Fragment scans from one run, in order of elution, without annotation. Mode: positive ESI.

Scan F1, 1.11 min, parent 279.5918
-----
  180.035|1000
  208.076|212
  182.020|154
  261.132|115
  181.094|105
  153.096|100
  209.020|100
  148.959|97
  191.079|93
  167.075|89
  262.083|78
  173.116|77
  163.059|71
  175.991|59
  245.931|56
  249.135|50
  115.022|49
  148.054|49
  133.015|48
  109.117|45
  243.178|43
  231.209|41
-----

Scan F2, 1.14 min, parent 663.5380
-----
  607.279|1000
  551.246|749
  608.264|288
  552.220|227
  496.181|162
  495.197|150
  553.144|55
  609.242|39
  549.319|28
  496.396|24
  625.791|20
  390.866|19
  552.487|19
  551.827|19
  620.928|18
  602.303|18
  615.892|18
  606.423|18
  608.808|18
  619.106|16
  602.959|16
  643.823|15
-----

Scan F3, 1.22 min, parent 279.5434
-----
  180.015|1000
  208.081|339
  148.968|251
  261.038|159
  121.086|109
  153.078|96
  200.988|93
  134.985|92
  182.078|91
  177.052|76
  245.169|75
  148.020|75
  209.057|72
  163.075|63
  191.232|62
  187.025|50
  205.116|47
  167.132|47
  263.053|47
  262.063|46
  173.027|46
  237.952|45
-----

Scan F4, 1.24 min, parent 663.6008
-----
  607.298|1000
  551.257|601
  552.287|361
  495.228|238
  608.339|197
  496.133|89
  644.567|44
  497.301|37
  496.367|34
  645.550|31
  608.582|27
  600.022|24
  625.848|22
  626.272|22
  654.308|22
  607.963|21
  634.844|21
  644.110|18
  600.532|17
  535.586|17
  436.741|17
  648.648|16
-----

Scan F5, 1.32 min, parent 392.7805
-----
  148.973|1000
  279.079|412
  268.137|232
  167.011|202
  113.067|137
  335.102|112
  278.796|110
  376.235|86
  182.170|83
  374.239|69
  150.044|65
  251.107|62
  267.150|60
  260.177|59
  269.084|58
  371.177|54
  375.129|50
  377.087|46
  260.832|38
  225.980|38
  173.126|37
  121.041|37
-----

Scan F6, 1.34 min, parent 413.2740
-----
  301.029|1000
  177.070|228
  395.225|204
  377.200|175
  161.095|162
  301.151|149
  189.036|143
  398.258|131
  379.303|128
  247.304|117
  394.068|116
  305.085|113
  209.126|112
  411.271|104
  351.180|100
  384.241|97
  351.838|96
  397.197|94
  324.976|94
  391.242|94
  203.178|93
  377.420|91
-----

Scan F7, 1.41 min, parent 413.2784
-----
  301.057|1000
  394.228|348
  377.293|323
  396.175|317
  188.953|268
  259.081|259
  397.322|240
  232.988|238
  216.064|234
  310.135|232
  391.336|230
  395.108|202
  357.078|186
  395.310|174
  346.272|166
  336.178|166
  193.147|163
  191.108|160
  301.208|153
  302.370|149
  302.084|143
  286.241|142
-----

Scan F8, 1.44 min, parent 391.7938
-----
  149.015|1000
  279.030|314
  166.995|220
  268.125|172
  113.006|126
  375.236|88
  121.054|87
  149.980|82
  267.106|81
  173.047|60
  309.139|59
  374.315|56
  390.139|56
  335.090|55
  260.205|48
  251.186|46
  168.036|45
  269.168|44
  372.279|44
  388.668|39
  278.264|38
  227.078|31
-----

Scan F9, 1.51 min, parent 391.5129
-----
  148.960|1000
  279.066|238
  268.189|211
  166.946|172
  182.085|93
  267.146|85
  150.035|81
  344.860|64
  173.050|56
  373.305|46
  335.210|45
  248.953|45
  113.123|42
  376.075|38
  251.108|37
  260.278|35
  378.022|34
  168.057|31
  121.119|31
  280.175|31
  372.131|29
  334.053|28
-----

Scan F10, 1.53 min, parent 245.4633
-----
  120.076|1000
  217.052|394
  133.115|238
  227.034|222
  199.139|207
  157.116|196
  235.053|187
  160.991|138
  121.065|124
  147.083|116
  227.959|109
  141.084|108
  227.210|94
  209.005|90
  135.053|84
  228.876|83
  214.052|78
  102.990|72
  102.115|68
  202.022|67
  181.022|64
  149.137|60
-----

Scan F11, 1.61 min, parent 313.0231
-----
  293.935|1000
  256.076|968
  199.894|643
  254.932|606
  295.132|568
  296.223|522
  123.116|458
  297.115|343
  287.793|340
  233.136|332
  137.140|316
  270.191|297
  183.901|294
  163.053|281
  294.009|277
  294.879|275
  111.008|264
  171.107|243
  185.057|236
  297.912|236
  175.084|235
  218.804|232
-----

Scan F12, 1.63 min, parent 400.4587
-----
  147.054|1000
  300.125|211
  383.179|206
  164.096|160
  272.741|110
  365.238|99
  252.147|96
  370.417|84
  352.992|78
  238.083|77
  118.970|75
  121.127|75
  328.709|71
  244.002|68
  203.033|64
  219.142|61
  244.803|60
  193.085|57
  311.272|55
  229.178|55
  301.136|55
  255.928|52
-----

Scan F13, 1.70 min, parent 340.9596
-----
  322.160|1000
  323.084|305
  277.141|299
  109.132|290
  269.147|278
  295.050|258
  325.170|235
  321.229|213
  265.076|192
  305.926|180
  312.066|180
  163.056|164
  310.993|153
  311.337|145
  305.053|141
  283.326|141
  265.212|139
  244.991|132
  297.159|124
  285.105|122
  225.959|121
  324.159|116
-----

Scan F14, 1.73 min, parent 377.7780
-----
  251.144|1000
  253.163|473
  159.004|440
  157.024|366
  195.037|288
  171.055|263
  252.076|238
  211.083|235
  250.133|219
  142.070|206
  294.062|179
  185.022|173
  255.022|172
  172.106|153
  197.155|150
  291.204|150
  333.188|138
  359.090|133
  361.243|131
  278.960|124
  147.173|122
  160.093|116
-----

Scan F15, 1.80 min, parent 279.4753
-----
  180.009|1000
  261.092|237
  208.027|218
  166.997|208
  153.043|153
  148.994|149
  120.987|107
  245.197|102
  247.102|102
  204.900|97
  139.171|93
  165.169|85
  180.220|81
  208.262|81
  231.037|81
  177.031|77
  188.049|77
  125.036|77
  209.038|76
  147.137|74
  147.960|72
  163.151|70
-----

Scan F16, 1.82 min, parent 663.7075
-----
  607.308|1000
  551.213|892
  552.255|479
  608.255|296
  495.213|283
  496.189|273
  551.348|171
  553.250|95
  609.323|88
  643.897|56
  497.298|52
  644.730|37
  532.299|36
  549.236|36
  618.646|36
  620.697|35
  471.243|33
  375.084|30
  338.143|30
  552.838|30
  608.432|29
  605.014|29
-----

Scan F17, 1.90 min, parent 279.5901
-----
  179.997|1000
  208.053|261
  135.140|225
  149.038|194
  261.111|159
  109.109|126
  153.167|123
  209.118|117
  145.027|116
  177.023|112
  150.000|110
  167.007|106
  182.079|98
  123.143|97
  162.070|85
  243.178|78
  207.046|77
  173.089|73
  176.078|70
  187.048|65
  120.080|62
  165.897|57
-----

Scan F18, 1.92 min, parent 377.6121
-----
  251.092|1000
  253.128|248
  159.044|243
  171.075|228
  195.031|219
  157.077|210
  252.028|204
  198.132|168
  197.107|153
  361.284|152
  345.004|146
  144.996|140
  360.273|133
  142.032|117
  305.187|114
  249.107|103
  235.022|102
  293.253|87
  213.158|84
  288.061|80
  246.209|79
  252.167|76
-----

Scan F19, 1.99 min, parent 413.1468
-----
  300.981|1000
  301.173|503
  368.094|313
  302.087|306
  393.315|284
  288.206|278
  366.994|210
  189.015|205
  233.185|204
  377.345|197
  388.862|187
  393.032|184
  395.249|145
  323.022|138
  153.022|117
  147.109|106
  397.282|105
  398.090|103
  289.160|100
  396.949|97
  249.022|96
  383.201|94
-----

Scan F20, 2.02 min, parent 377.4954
-----
  251.115|1000
  252.190|270
  159.104|257
  171.114|250
  197.103|247
  195.072|224
  157.019|182
  155.005|182
  253.146|167
  335.150|141
  121.076|120
  249.067|116
  362.959|111
  210.160|106
  361.202|105
  293.154|103
  185.143|91
  129.083|90
  366.741|80
  240.928|76
  360.820|71
  147.040|69
-----

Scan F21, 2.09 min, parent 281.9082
-----
  180.033|1000
  247.191|679
  265.179|655
  165.110|187
  149.136|176
  181.968|139
  263.166|132
  181.037|113
  163.148|112
  177.084|103
  109.088|102
  152.992|101
  135.123|85
  245.126|84
  137.115|77
  125.165|72
  262.167|70
  121.094|68
  191.021|61
  166.865|56
  151.024|55
  209.074|48
-----

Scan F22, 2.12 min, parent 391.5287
-----
  148.979|1000
  167.026|270
  279.063|268
  268.143|104
  149.983|95
  113.055|62
  259.897|62
  121.068|48
  372.353|43
  387.353|41
  267.154|39
  260.233|38
  375.125|35
  373.338|34
  260.916|32
  182.030|31
  245.247|28
  290.116|28
  145.083|27
  389.296|25
  281.052|24
  235.145|24
-----

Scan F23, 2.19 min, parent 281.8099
-----
  180.050|1000
  247.181|696
  265.189|581
  245.128|146
  153.009|142
  163.117|132
  135.108|127
  263.090|125
  182.078|122
  121.117|117
  191.194|102
  149.104|77
  177.099|75
  263.268|74
  137.111|72
  123.153|71
  264.144|64
  109.059|59
  111.133|59
  230.055|57
  107.107|56
  181.027|56
-----

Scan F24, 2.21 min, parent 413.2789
-----
  301.033|1000
  368.021|284
  341.291|226
  395.236|225
  378.221|215
  393.267|193
  381.166|189
  260.898|155
  188.994|149
  285.152|146
  333.178|146
  312.336|143
  313.037|135
  352.404|126
  227.002|126
  137.174|121
  301.975|99
  354.117|99
  385.928|98
  396.914|98
  387.022|95
  396.032|95
-----

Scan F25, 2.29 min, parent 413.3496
-----
  301.054|1000
  394.266|254
  402.741|201
  408.405|171
  170.987|148
  278.025|130
  302.116|124
  267.959|119
  354.844|117
  394.030|116
  393.113|114
  194.991|105
  397.992|99
  396.167|96
  369.049|91
  283.042|91
  253.272|91
  233.178|88
  391.696|87
  157.022|85
  299.772|84
  135.138|82
-----

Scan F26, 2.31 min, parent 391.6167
-----
  149.021|1000
  279.116|332
  268.143|256
  167.012|210
  278.789|136
  335.214|74
  149.966|72
  374.289|69
  309.246|65
  113.139|61
  280.074|59
  182.134|58
  260.936|58
  260.158|43
  291.046|40
  375.329|38
  168.060|35
  267.092|33
  375.050|32
  259.829|31
  373.223|30
  310.930|29
-----

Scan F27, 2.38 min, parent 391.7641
-----
  148.974|1000
  278.965|460
  166.955|277
  268.139|182
  373.147|128
  260.950|76
  121.105|69
  279.179|67
  372.270|58
  149.993|56
  374.146|55
  280.006|49
  113.061|46
  389.989|39
  168.044|35
  241.053|35
  291.216|34
  317.021|33
  375.262|30
  361.022|29
  260.018|29
  335.251|28
-----

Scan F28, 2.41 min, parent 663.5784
-----
  607.243|1000
  551.250|694
  552.176|317
  608.265|203
  495.231|177
  496.280|123
  607.404|115
  552.538|80
  551.524|71
  552.987|50
  644.805|48
  644.115|37
  336.034|36
  645.436|32
  542.115|29
  627.823|27
  553.422|25
  603.063|24
  374.053|24
  646.025|23
  575.622|22
  621.841|22
-----

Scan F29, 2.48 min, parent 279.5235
-----
  180.015|1000
  261.205|145
  209.085|143
  182.055|108
  208.038|102
  177.081|96
  109.124|81
  121.141|76
  159.031|69
  148.967|66
  263.200|65
  166.930|64
  181.061|63
  163.035|61
  135.094|57
  195.002|57
  262.150|55
  140.107|53
  248.891|52
  152.985|50
  251.944|50
  148.021|49
-----

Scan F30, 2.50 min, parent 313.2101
-----
  255.976|1000
  206.991|443
  108.115|423
  119.990|387
  294.202|378
  267.834|369
  199.929|336
  251.062|336
  243.178|326
  117.055|324
  109.105|318
  241.241|318
  149.062|316
  226.968|310
  271.022|304
  290.164|298
  165.191|292
  137.178|292
  296.336|290
  297.959|289
  256.772|289
  212.963|261
-----

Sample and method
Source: Fungi
Acquired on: amaZon X
Preparation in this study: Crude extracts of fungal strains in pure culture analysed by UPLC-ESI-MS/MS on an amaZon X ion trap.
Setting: root endosphere isolate
Material: crude extract of pure fungal culture
Method: UPLC-ESI-MS/MS, amaZon X
Dataset: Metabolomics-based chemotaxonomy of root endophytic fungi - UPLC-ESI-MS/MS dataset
